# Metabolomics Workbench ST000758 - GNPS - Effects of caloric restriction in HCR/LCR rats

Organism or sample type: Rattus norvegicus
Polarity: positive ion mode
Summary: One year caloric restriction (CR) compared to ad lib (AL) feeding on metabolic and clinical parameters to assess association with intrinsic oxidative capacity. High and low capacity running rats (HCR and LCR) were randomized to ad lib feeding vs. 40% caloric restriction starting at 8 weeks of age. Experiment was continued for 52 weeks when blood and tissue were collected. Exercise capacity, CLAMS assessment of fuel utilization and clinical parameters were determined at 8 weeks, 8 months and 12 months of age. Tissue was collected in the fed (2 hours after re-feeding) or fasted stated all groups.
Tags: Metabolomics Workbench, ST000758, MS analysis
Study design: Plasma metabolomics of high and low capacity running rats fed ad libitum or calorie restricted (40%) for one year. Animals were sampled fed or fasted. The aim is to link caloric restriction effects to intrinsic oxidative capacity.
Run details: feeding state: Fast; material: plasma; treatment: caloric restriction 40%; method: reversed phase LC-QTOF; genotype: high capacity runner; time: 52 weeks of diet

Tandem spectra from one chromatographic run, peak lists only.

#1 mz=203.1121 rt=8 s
TOP (50-100%): m/z 101.0092 / 82.9982
HIGH (15-50%): m/z 161.0636 / 143.0568 / 203.1130 / 143.0184
MID (4-15%): m/z 119.0213 / 161.0792 / 143.0378 / 102.9559 / 161.0959 / 83.9979 / 102.9696 / 59.0610

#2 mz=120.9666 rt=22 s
TOP (50-100%): m/z 120.9662 / 61.0662 / 61.0424
HIGH (15-50%): m/z 79.9914 / 103.1149
MID (4-15%): m/z 93.0468

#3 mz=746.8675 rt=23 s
TOP (50-100%): m/z 566.7410 / 292.8755 / 294.8741
HIGH (15-50%): m/z 270.8289 / 550.7869 / 276.9039 / 582.8785 / 500.7073 / 664.6958 / 508.7706 / 566.9024 / 492.8017 / 484.7239 / 452.7966

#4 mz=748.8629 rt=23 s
TOP (50-100%): m/z 294.8761 / 292.8746 / 568.7216
HIGH (15-50%): m/z 136.9373 / 486.7262 / 650.7682 / 300.9344 / 522.9108 / 650.5664 / 554.8598 / 268.8300 / 584.6938 / 276.9023 / 510.7654

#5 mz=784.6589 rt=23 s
TOP (50-100%): m/z 292.8743 / 522.9033 / 686.7488
HIGH (15-50%): m/z 538.8713 / 268.8316 / 440.9068 / 300.9448 / 456.8797 / 276.8980 / 448.8174 / 506.7751 / 530.8151 / 294.8748 / 588.7990

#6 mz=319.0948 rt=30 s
TOP (50-100%): m/z 319.0943
HIGH (15-50%): m/z 138.9365
MID (4-15%): m/z 136.9400 / 189.1635 / 220.9435 / 301.2124 / 236.9153 / 283.2108 / 274.9026 / 94.9280
LOW (0-4%): m/z 91.0559 / 79.0567 / 176.8750 / 237.1419

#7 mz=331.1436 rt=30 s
TOP (50-100%): m/z 104.9935 / 271.1035
MID (4-15%): m/z 296.2305 / 289.1150 / 278.2267
LOW (0-4%): m/z 314.1404 / 166.9497 / 278.2124 / 91.0541 / 210.9936 / 277.8316

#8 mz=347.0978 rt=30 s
TOP (50-100%): m/z 120.9663 / 287.0764
HIGH (15-50%): m/z 347.0963
MID (4-15%): m/z 329.2094
LOW (0-4%): m/z 293.1907 / 311.2031 / 220.9684

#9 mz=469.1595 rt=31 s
TOP (50-100%): m/z 469.1578
HIGH (15-50%): m/z 409.1624
MID (4-15%): m/z 160.9014 / 452.2285
LOW (0-4%): m/z 343.0740 / 94.9320 / 433.1286 / 408.9725

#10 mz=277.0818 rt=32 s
TOP (50-100%): m/z 98.9765 / 157.0200
HIGH (15-50%): m/z 112.8965 / 157.0492 / 159.0002 / 175.0248 / 93.0721 / 149.0220 / 217.0557 / 217.0806 / 199.1480 / 131.0546 / 123.0818
MID (4-15%): m/z 81.0738

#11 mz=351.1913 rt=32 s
TOP (50-100%): m/z 351.1936
LOW (0-4%): m/z 186.9965 / 315.2033 / 269.1242 / 112.8991 / 161.0611 / 268.9927 / 124.9198 / 122.9652 / 104.9930 / 98.9172 / 91.0551

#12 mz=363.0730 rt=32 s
TOP (50-100%): m/z 136.9406
HIGH (15-50%): m/z 303.0516
MID (4-15%): m/z 363.0733
LOW (0-4%): m/z 318.9562
